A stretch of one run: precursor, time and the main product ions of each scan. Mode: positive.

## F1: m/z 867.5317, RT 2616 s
[282.9873,418], [401.3857,29], [585.5946,999], [607.5450,859], [625.6125,139]

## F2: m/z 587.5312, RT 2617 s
[95.0852,78], [109.1012,86], [113.1325,59], [121.1026,86], [144.1501,51],
[203.1772,91], [204.1825,112], [231.8083,55], [287.2386,99], [288.2411,149],
[289.2457,94], [311.0462,58], [428.6998,60], [440.8866,57], [548.5346,60],
[585.5837,64], [587.5277,999]

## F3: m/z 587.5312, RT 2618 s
[173.0966,162], [203.1589,241], [204.1767,273], [205.1740,91], [226.1991,108],
[227.2166,105], [269.2075,497], [270.2085,999], [271.1852,340], [281.3233,237],
[282.3323,213], [287.2556,159], [288.2219,308], [354.3702,166], [355.3728,86],
[527.2719,95], [569.4534,225], [570.5026,224]

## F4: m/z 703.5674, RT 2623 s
[184.0152,999], [184.9147,34], [201.0146,28], [285.2243,26], [401.2630,34],
[403.4750,45], [441.2802,28], [449.3378,57], [480.3517,32], [532.6088,37],
[579.4910,71], [636.0991,61], [640.7198,47], [677.5820,25], [686.5364,119]

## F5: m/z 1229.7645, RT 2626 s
[522.6924,345], [600.3519,217], [612.3461,178], [660.9817,215], [774.4286,214],
[820.7363,393], [890.6199,270], [925.3704,275], [965.7102,432], [1008.6617,235],
[1044.0715,191], [1061.7574,164], [1145.8983,314], [1180.3236,216], [1186.1967,170],
[1191.1796,481], [1211.6914,999], [1212.5681,337]

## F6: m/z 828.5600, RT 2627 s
[183.9850,696], [311.3618,149], [527.4326,152], [563.9108,122], [572.6373,141],
[588.6671,114], [606.3269,132], [620.4538,115], [643.5758,199], [711.3972,166],
[741.6044,266], [743.4583,184], [754.7260,230], [768.9171,146], [769.6459,166],
[785.6433,174], [810.5312,999], [811.6041,391]

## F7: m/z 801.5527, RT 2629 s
[184.1089,539], [185.1047,253], [219.1825,638], [459.4038,139], [461.4033,190],
[496.4428,162], [507.7301,212], [533.5872,150], [618.6339,233], [703.9427,145],
[714.7126,132], [728.4197,130], [741.7391,154], [742.6567,236], [743.9753,219],
[755.6777,169], [783.5210,999], [784.5256,403]

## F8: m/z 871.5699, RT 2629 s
[184.0728,367], [241.8287,39], [261.0354,54], [283.0183,999], [295.2410,57],
[313.2529,56], [322.2815,47], [426.2914,38], [428.2810,42], [433.2018,42],
[473.3076,42], [560.6407,38], [560.7090,37], [589.5162,192], [611.5421,188]

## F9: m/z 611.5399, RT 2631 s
[157.0435,163], [171.1577,165], [185.0611,196], [213.1721,184], [219.2129,116],
[225.2363,140], [263.1384,514], [269.2321,614], [271.1895,211], [281.2815,591],
[289.3143,211], [295.2299,142], [307.2335,999], [325.2306,159], [356.1119,185],
[555.4821,159], [578.2456,121], [594.2060,156]

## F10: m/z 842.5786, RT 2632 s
[184.0995,706], [500.4245,772], [518.5897,950], [657.5574,765], [671.5564,184],
[696.6115,189], [723.5840,248], [744.5793,214], [754.7458,226], [755.6543,364],
[757.5967,490], [768.3800,957], [769.0394,262], [783.6896,732], [807.5669,240],
[812.4517,207], [824.7048,999], [825.3203,275]

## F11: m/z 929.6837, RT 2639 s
[286.9975,77], [469.4502,534], [470.1721,35], [483.3374,999], [625.4867,40],
[630.4500,38], [633.2128,81], [648.0449,38], [665.5254,74], [711.4115,36],
[796.8091,53], [844.6356,107], [869.5955,59], [870.8108,87], [886.6550,45],
[889.4062,41], [911.4742,129], [912.9396,64]

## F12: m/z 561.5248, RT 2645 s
[127.0368,86], [141.1376,98], [169.1253,124], [225.2857,147], [239.0710,78],
[245.1735,82], [263.2474,187], [281.2222,999], [319.2006,143], [321.3726,143],
[361.3995,78], [399.0873,81], [413.3828,76], [501.3403,155], [517.7332,148],
[543.3994,656], [544.4095,227], [552.8802,82]

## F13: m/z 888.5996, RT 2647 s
[326.2668,163], [523.2033,172], [558.3733,210], [601.5311,182], [628.6249,583],
[632.4393,179], [672.5612,174], [701.3163,243], [703.5421,208], [729.7087,241],
[790.6906,161], [792.3491,227], [801.5643,999], [832.9255,238], [846.0764,147],
[870.4957,691], [871.1094,138], [885.8131,198]

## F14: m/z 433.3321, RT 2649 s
[98.9842,999], [149.0230,22], [208.9528,200], [210.9498,271], [212.9465,25],
[320.9187,36], [322.9161,26]

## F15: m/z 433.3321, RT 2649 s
[123.1486,23], [208.8706,71], [210.9361,149], [212.9639,22], [275.1485,82],
[289.2610,57], [307.1610,48], [319.0298,223], [320.8816,999], [322.1050,174],
[322.8506,624], [323.9160,159], [377.0778,89], [415.3562,88]

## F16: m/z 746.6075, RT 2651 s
[166.1092,306], [184.1198,887], [392.4434,537], [463.1471,569], [468.8298,445],
[479.3381,649], [554.4225,239], [567.4190,505], [617.5277,574], [649.5541,424],
[657.5953,414], [690.5328,281], [704.1877,503], [719.6869,599], [723.0349,554],
[727.6398,999], [728.5319,417], [729.4227,200]

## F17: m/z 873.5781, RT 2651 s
[154.8962,64], [184.0730,999], [251.7566,58], [264.2727,95], [283.0198,134],
[283.9269,60], [303.1149,60], [382.2536,59], [382.4693,62], [493.8109,65],
[494.7791,61], [548.2731,80], [613.5421,135], [629.4659,62], [668.3859,59],
[696.0632,59], [787.9616,62], [844.3296,76]

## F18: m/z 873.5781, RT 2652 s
[184.1447,44], [264.3026,45], [531.8010,99], [545.3137,56], [591.0963,47],
[611.6393,156], [612.6166,404], [613.6426,999], [679.4772,80], [687.5518,96],
[688.8105,485], [690.5591,76], [775.6354,113], [786.4579,73], [814.9465,45],
[831.0256,44], [855.5503,214], [856.5306,111]

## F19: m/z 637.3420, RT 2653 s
[281.1264,26], [311.1265,46], [337.1906,47], [353.1990,33], [367.2139,128],
[375.1172,385], [385.2629,35], [417.2292,32], [431.2068,999], [581.3665,179]

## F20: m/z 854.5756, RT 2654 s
[184.1513,98], [199.1861,81], [508.4399,105], [544.2810,121], [570.3401,76],
[594.3707,93], [597.9742,135], [599.5783,95], [699.3098,130], [728.6498,122],
[733.2074,67], [767.4865,999], [795.7410,350], [796.7993,252], [810.9384,74],
[818.5131,100], [837.2493,173], [849.9763,91]

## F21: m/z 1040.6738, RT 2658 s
[381.3354,303], [388.0127,199], [516.5477,292], [536.6580,999], [644.6863,380],
[646.2729,527], [690.5487,294], [716.7054,658], [782.8099,335], [841.6029,437],
[875.5576,346], [938.2582,202], [963.0289,167], [985.1743,263], [994.7885,208],
[996.7175,901], [1004.7717,354], [1022.5747,559]

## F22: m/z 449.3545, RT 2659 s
[103.8778,48], [149.0231,999], [150.0265,606], [151.0280,229], [178.0948,66],
[216.1313,61], [238.1208,58], [274.0747,68], [326.9685,65], [353.8187,67],
[357.7254,58], [362.6600,77], [363.1873,66], [435.4427,63], [447.4277,88],
[449.3602,218]

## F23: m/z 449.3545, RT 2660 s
[141.1047,480], [142.0958,371], [143.1063,57], [148.9778,66], [149.9827,38],
[287.8733,26], [289.1386,322], [290.1130,999], [291.1349,918], [307.2216,24],
[308.2683,90], [309.1622,108], [393.1582,129], [417.4433,31], [431.2982,61],
[432.2183,38]

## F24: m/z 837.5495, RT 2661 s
[311.3673,155], [498.2863,169], [499.2566,212], [577.3654,150], [619.5092,138],
[651.5490,122], [652.7515,509], [691.2693,143], [739.6984,134], [762.1194,138],
[777.5297,160], [778.7516,426], [779.9310,284], [806.2617,191], [808.5452,138],
[818.8007,133], [819.5336,999], [820.5276,191]

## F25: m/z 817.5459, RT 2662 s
[203.0741,70], [449.1931,51], [470.2977,59], [474.4537,99], [535.2678,64],
[543.5366,73], [581.4312,61], [599.3519,57], [617.2976,53], [634.4350,119],
[684.6106,51], [688.9182,81], [697.5901,91], [713.7251,121], [758.6110,262],
[798.9977,105], [799.6843,324], [817.5427,999]

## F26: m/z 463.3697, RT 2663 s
[141.0537,684], [142.1746,416], [155.1302,337], [184.0668,109], [277.1356,130],
[290.2528,665], [291.2491,750], [295.2467,125], [304.2549,578], [305.1288,757],
[307.2579,212], [308.1362,337], [309.2574,633], [322.3554,374], [323.1965,478],
[351.1117,354], [445.4537,999], [446.2124,239]

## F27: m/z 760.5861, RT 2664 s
[183.9650,432], [575.5149,999], [619.5225,111], [662.5238,22], [701.5111,56],
[742.6174,25]

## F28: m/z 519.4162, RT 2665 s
[175.1049,120], [217.0407,127], [245.0639,101], [264.0742,59], [265.1884,143],
[280.7395,291], [349.3456,135], [359.1692,93], [387.2703,71], [399.2692,133],
[421.1927,87], [432.8688,151], [459.1862,203], [488.0849,96], [491.1052,89],
[493.1955,256], [501.4385,999], [502.3803,85]

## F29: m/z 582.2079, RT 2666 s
[237.0551,303], [267.2170,21], [311.0716,21], [371.1690,63], [428.1247,66],
[442.0932,45], [525.3422,61], [526.2820,56], [533.1273,999], [563.5671,38],
[564.6047,21]

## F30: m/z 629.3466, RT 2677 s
[163.0198,474], [173.0372,293], [185.1428,474], [187.1987,311], [203.1853,394],
[204.0483,418], [245.2903,406], [314.3158,999], [315.2879,362], [340.3553,426],
[341.3161,391], [345.2173,344], [357.3843,305], [373.3896,398], [416.1286,395],
[426.7663,329], [570.5987,313], [611.3850,575]

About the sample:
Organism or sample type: Homo sapiens
Instrument: LTQ Orbitrap Velos
Preparation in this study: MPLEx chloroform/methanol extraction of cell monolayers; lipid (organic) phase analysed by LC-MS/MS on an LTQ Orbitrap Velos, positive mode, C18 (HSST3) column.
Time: 12 h
Strain: Calu-3
Treatment: mock infection
Extract: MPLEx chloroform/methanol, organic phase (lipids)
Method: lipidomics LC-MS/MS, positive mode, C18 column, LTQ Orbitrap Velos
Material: cultured lung cells, lipid extract
Title: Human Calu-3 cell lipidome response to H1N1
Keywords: omics, lipidomics, H7N9
